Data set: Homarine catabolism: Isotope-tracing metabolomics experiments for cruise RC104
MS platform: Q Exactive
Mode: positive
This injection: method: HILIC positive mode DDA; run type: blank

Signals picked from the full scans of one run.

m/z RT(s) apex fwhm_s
156.0324 649 5.2e3 5
102.1281 650 3.7e4 929
215.1454 650 1.0e4 32
228.2069 650 8.0e3 18
163.0753 650 6.5e3 17
144.1018 650 6.4e3 28
138.0661 650 6.0e3 10
109.1015 650 5.5e3 14
173.0809 650 5.3e3 14
197.2012 652 9.5e3 116
366.4986 652 8.9e3 31
176.0917 652 8.9e3 32
199.1692 652 6.3e3 35
217.1068 653 1.5e4 36
716.5430 653 5.9e3 15
176.1280 654 1.4e4 16
205.9863 654 1.3e4 66
133.0635 654 1.1e4 61
164.9598 654 1.0e4 71
288.9406 654 7.6e3 30
137.1073 654 6.7e3 33
229.1990 654 4.9e3 7
132.0655 656 6.8e3 22
126.1027 656 6.2e3 43
95.0189 656 6.1e3 15
240.2432 656 5.5e3 20
234.1335 656 5.5e3 19
160.9768 656 5.5e3 17
106.0421 657 1.3e4 47
166.9568 657 9.1e3 72
492.3233 657 8.0e3 43
195.1224 657 6.8e3 12
160.0227 657 5.7e3 12
160.1808 657 5.3e3 15
664.0571 659 6.2e3 10
733.9956 659 5.6e3 15
73.0767 660 2.4e4 200
221.9636 660 5.8e3 20
107.0876 660 5.5e3 10
213.0943 660 5.0e3 24
172.9907 661 1.6e4 58
185.9871 661 1.3e4 38
134.0811 661 7.5e3 45
170.0096 661 7.1e3 23
157.1335 661 6.5e3 11
244.2017 663 1.4e4 12
168.0767 663 8.1e3 24
554.5373 663 6.9e3 12
175.1440 663 6.7e3 6
75.0941 663 6.3e3 26
365.4999 663 6.1e3 20
99.0921 663 5.7e3 30
176.9915 664 1.9e4 39
186.9711 664 1.5e4 35
181.9862 664 1.1e4 42
609.0066 664 7.8e3 16
360.1497 664 7.0e3 30
229.1990 664 6.0e3 36
500.0052 664 5.6e3 15
876.5683 664 5.4e3 10
61.0485 664 4.9e3 14
154.9801 666 1.6e4 57
207.9834 666 1.2e4 57
213.9811 666 1.1e4 35
133.9680 666 8.9e3 36
187.9842 666 7.8e3 41
158.0964 666 6.7e3 44
536.1650 666 6.2e3 28
163.0753 666 5.0e3 17
108.0685 666 4.9e3 14
140.1263 667 6.5e3 69
60.0674 667 6.2e3 28
123.0489 667 5.5e3 10
366.4984 668 9.8e3 13
253.1473 668 6.5e3 21
247.1399 668 6.3e3 13
195.1225 668 6.1e3 49
161.0141 670 8.2e3 24
199.0138 671 2.3e4 39
157.9873 671 9.5e3 68
73.0403 671 6.9e3 41
219.0473 671 6.2e3 33
214.2276 671 5.9e3 35
224.1644 671 5.9e3 17
117.9547 673 1.3e4 50
186.0275 673 6.8e3 23
128.1183 673 6.6e3 57
108.0574 673 5.7e3 14
170.9936 674 1.9e4 60
183.0341 674 1.5e4 66
715.5441 674 7.6e3 31
610.0052 674 5.9e3 6
170.9576 676 3.1e4 45
152.9830 676 2.4e4 58
159.0170 676 1.9e4 37
368.4955 676 1.1e4 16
188.9682 676 1.0e4 39
146.0811 676 8.4e3 92
355.3679 676 8.3e3 28
160.9769 676 6.4e3 9
102.0553 677 2.5e4 23
608.0081 677 8.2e3 6
192.1747 677 6.7e3 67
123.0554 677 6.6e3 19
142.0038 677 5.0e3 9
293.9301 678 1.9e4 12
367.4970 678 1.1e4 49
307.9106 678 9.7e3 6
250.9065 678 7.9e3 7
309.9075 678 6.8e3 7
216.9396 680 2.8e4 7
198.9650 680 2.3e4 10
173.9160 680 2.1e4 6
200.9621 680 1.7e4 9
291.9330 680 1.4e4 7
310.8621 680 1.3e4 6
175.9131 680 1.2e4 9
112.0759 680 1.2e4 64
308.8652 680 8.7e3 7
312.8592 680 6.7e3 6
82.9455 681 3.1e4 9
141.0063 681 2.9e4 44
162.0760 681 2.6e4 23
233.8716 681 2.1e4 6
231.8746 681 2.0e4 6
143.0035 681 1.3e4 25
96.9222 681 1.2e4 10
164.0294 681 9.6e3 13
215.1454 681 7.8e3 20
91.0889 681 6.4e3 20
185.0308 681 5.5e3 12
73.0654 683 3.5e4 32
214.9744 683 2.8e4 6
155.9499 683 2.7e4 9
155.0871 683 2.7e4 9
180.9988 683 1.2e4 12
204.9101 683 1.2e4 39
139.9723 683 1.1e4 26
157.9470 683 9.7e3 18
216.9716 683 9.5e3 9
245.9951 683 9.1e3 19
204.0867 683 8.4e3 25
128.9326 683 6.7e3 12
132.0655 683 5.1e3 16
154.1338 683 5.0e3 16
221.9218 684 1.9e4 38
204.9687 684 1.0e4 10
154.9158 684 7.5e3 44
170.1287 684 6.8e3 89
268.2493 684 6.7e3 68
168.0254 684 5.6e3 32
226.1072 684 5.3e3 18
130.0499 684 5.3e3 13
106.0528 686 1.4e4 30
160.1808 686 7.7e3 77
208.1696 686 7.4e3 199
258.1099 687 3.3e4 18
194.0775 687 2.2e4 16
193.0434 687 1.4e4 16
192.0092 687 1.2e4 20
105.1107 687 7.2e3 20
165.0304 687 7.1e3 50
128.1071 687 6.3e3 103
203.0525 687 6.0e3 13
274.9925 687 5.6e3 7
125.0822 687 5.0e3 24
209.0209 689 1.4e4 17
294.9722 689 8.2e3 22
273.9583 689 7.7e3 17
274.9855 689 7.3e3 27
76.0763 689 7.0e3 32
133.0738 689 6.0e3 9
141.9545 689 5.8e3 13
118.1228 689 4.8e3 16
158.1651 690 2.9e4 203
159.0764 690 2.2e4 16
156.9840 690 2.1e4 9
210.0549 690 1.7e4 18
278.9947 690 1.4e4 18
148.0426 690 9.5e3 15
140.0818 690 8.7e3 191
267.0112 690 7.8e3 15
275.9277 690 7.4e3 29
170.0270 690 6.3e3 70
198.9495 690 6.3e3 36
83.0151 690 5.2e3 13
129.0659 691 1.5e4 20
300.9766 691 1.2e4 22
148.0038 691 6.0e3 10
259.9501 691 5.9e3 22
159.1128 691 5.6e3 29
110.0603 691 4.7e3 7
126.0220 693 3.2e4 22
152.0289 693 2.1e4 23
299.9427 693 9.6e3 16
268.0452 693 9.5e3 13
126.0413 693 7.9e3 190
140.9590 693 7.5e3 29
112.0874 693 5.9e3 95
129.1023 693 4.8e3 15
209.0478 695 2.0e4 19
250.0470 695 1.4e4 20
169.9858 695 7.0e3 15
147.0743 695 6.7e3 28
174.0109 696 2.5e4 20
249.0129 696 1.2e4 10
184.0029 696 1.0e4 184
233.0354 696 9.1e3 16
133.0972 696 8.8e3 193
132.0429 696 8.6e3 13
99.9878 696 6.5e3 41
234.1335 696 6.0e3 31
234.0694 697 1.4e4 16
333.9180 697 7.8e3 22
209.0519 697 7.8e3 51
129.0409 697 6.1e3 10
63.0641 697 5.5e3 19
94.0530 697 5.3e3 25
199.1692 697 4.7e3 29
103.0618 699 7.7e3 22
226.1800 699 6.6e3 173
273.1265 699 5.7e3 29
156.9840 702 1.5e4 10
223.0364 702 7.2e3 60
436.3418 702 6.9e3 38
147.0077 702 5.5e3 10
181.1627 702 5.0e3 9
333.1290 703 2.8e4 19
124.0375 703 8.8e3 190
103.0506 703 4.8e3 7
183.1604 705 2.5e4 80
267.9763 705 1.1e4 54
195.0878 705 5.1e3 49
245.9684 705 4.9e3 13
198.0103 706 2.2e4 19
107.9671 706 1.3e4 184
75.0941 706 5.5e3 26
102.5359 707 6.7e3 13
224.0705 707 5.7e3 35
275.0908 707 5.4e3 23
220.8876 709 1.2e4 51
84.0450 709 1.2e4 22
284.8670 709 7.1e3 41
229.9179 709 5.2e3 15
163.0328 710 3.1e4 184
156.9840 710 1.7e4 6
183.0285 710 1.4e4 173
225.0293 710 1.1e4 163
165.0639 710 1.0e4 196
292.9080 710 9.3e3 41
384.4026 710 8.2e3 194
405.8829 710 7.8e3 38
288.9241 710 6.7e3 33
117.1025 710 6.0e3 53
314.9976 710 5.8e3 22
242.9103 710 5.0e3 16
170.0269 710 4.8e3 28
234.0769 712 1.7e4 87
225.0205 712 1.1e4 57
305.9402 712 5.9e3 50
222.1124 712 5.1e3 31
264.9092 712 5.0e3 32
109.0763 712 4.8e3 16
162.9844 713 1.1e4 106
115.9643 713 8.3e3 184
276.8858 713 6.7e3 39
132.1020 715 2.1e4 20
140.0149 715 1.6e4 190
137.9803 715 1.1e4 178
304.9017 715 6.7e3 27
233.9803 715 6.6e3 51
269.0103 715 6.4e3 55
87.0558 715 6.2e3 50
289.9582 715 6.0e3 35
112.9315 715 5.8e3 52
358.2009 715 5.5e3 41
255.9623 715 5.2e3 13
319.9362 715 5.1e3 22
150.0267 715 5.1e3 16
156.9839 716 1.2e4 9
236.8934 716 8.0e3 52
221.9867 716 7.2e3 29
172.0968 716 5.3e3 22
207.0590 716 5.0e3 28
387.0744 718 9.1e3 15
284.9268 718 7.1e3 33
279.9121 718 7.0e3 20
206.9339 718 7.0e3 41
179.9967 718 6.9e3 57
286.2122 718 6.7e3 54
300.9045 718 6.6e3 28
142.0863 718 6.0e3 41
231.9290 718 5.0e3 15
388.1809 719 1.4e4 16
352.2592 719 1.0e4 191
365.0927 719 1.0e4 18
421.0626 719 7.5e3 12
182.9689 719 6.5e3 51
361.8932 719 6.1e3 26
216.9715 719 5.7e3 10
277.9197 719 5.1e3 29
284.1966 720 3.7e4 191
387.0870 720 7.3e3 12
281.9208 720 6.0e3 23
214.2276 720 5.9e3 23
146.9255 720 5.9e3 25
280.8867 720 5.7e3 19
160.0228 720 5.5e3 40
133.0608 722 3.2e4 21
320.9107 722 5.8e3 42
223.9186 722 5.8e3 15
97.0288 722 5.7e3 10
384.3579 722 5.4e3 47
229.1990 722 5.2e3 20
224.1645 722 4.8e3 51
156.9841 724 1.3e4 18
167.0677 724 9.4e3 193
217.0818 724 6.8e3 13
163.0753 724 6.2e3 32
223.0501 724 5.5e3 25
221.0232 725 1.5e4 182
102.5359 725 5.9e3 48
99.0921 725 4.8e3 21
234.9176 726 7.6e3 32
141.1134 726 7.0e3 89
222.9524 726 6.6e3 35
155.0427 726 5.9e3 18
123.0489 726 5.8e3 17
262.9468 726 5.3e3 21
92.0711 726 5.0e3 22
389.9053 726 4.8e3 28
453.8440 728 6.7e3 36
368.8403 728 6.0e3 24
263.9435 728 5.8e3 32
230.0845 728 5.7e3 10
222.9170 728 5.5e3 10
226.0385 728 5.1e3 9
148.0392 728 4.9e3 13
361.9189 728 4.8e3 10
492.3234 728 4.8e3 26
248.0205 730 7.0e3 13
252.8708 730 6.4e3 13
267.0650 730 5.8e3 9
101.0794 730 5.1e3 28
215.1455 731 8.8e3 17
232.9836 731 6.1e3 57
396.3945 732 1.2e4 197
142.0863 732 5.0e3 7
211.1077 734 7.7e3 68
106.0529 735 1.2e4 67
318.9673 735 7.1e3 22
329.9333 735 5.9e3 22
221.9452 735 5.2e3 19
209.0383 737 2.5e4 20
183.9893 737 2.1e4 20
252.9956 737 1.6e4 20
330.9674 737 1.1e4 22
190.9944 737 5.4e3 12
190.0062 737 5.4e3 13
226.0498 738 3.5e4 22
210.0723 738 2.8e4 19
168.0117 738 2.8e4 20
88.0398 738 1.8e4 17
161.1284 738 1.4e4 95
271.0211 738 9.9e3 13
159.9956 738 6.8e3 13
112.0759 738 5.8e3 29
270.1481 738 5.6e3 26
165.9876 738 5.5e3 10
179.0637 738 4.8e3 23
205.9712 740 3.4e4 20
132.0656 740 2.1e4 20
266.0297 740 2.0e4 19
158.9860 740 2.0e4 190
196.0393 740 2.0e4 20
254.0296 740 1.5e4 20
189.2073 740 1.4e4 74
179.0277 740 1.3e4 20
255.0436 740 9.0e3 9
89.0351 740 7.2e3 16
238.0522 740 6.8e3 9
255.9654 740 6.0e3 19
268.9732 740 5.8e3 19
293.0029 740 5.8e3 9
154.0862 740 5.7e3 12
180.0617 741 3.8e4 19
130.0499 741 2.3e4 19
177.9937 741 1.8e4 20
182.0331 741 1.5e4 16
331.0446 741 1.2e4 20
221.0883 741 8.0e3 16
282.0072 741 7.9e3 17
259.9429 741 6.5e3 25
89.0796 741 6.3e3 17
308.9853 741 6.1e3 12
264.9956 743 1.8e4 23
169.0457 743 1.3e4 17
193.9713 743 1.2e4 19
117.1388 743 1.1e4 196
195.0053 743 1.0e4 19
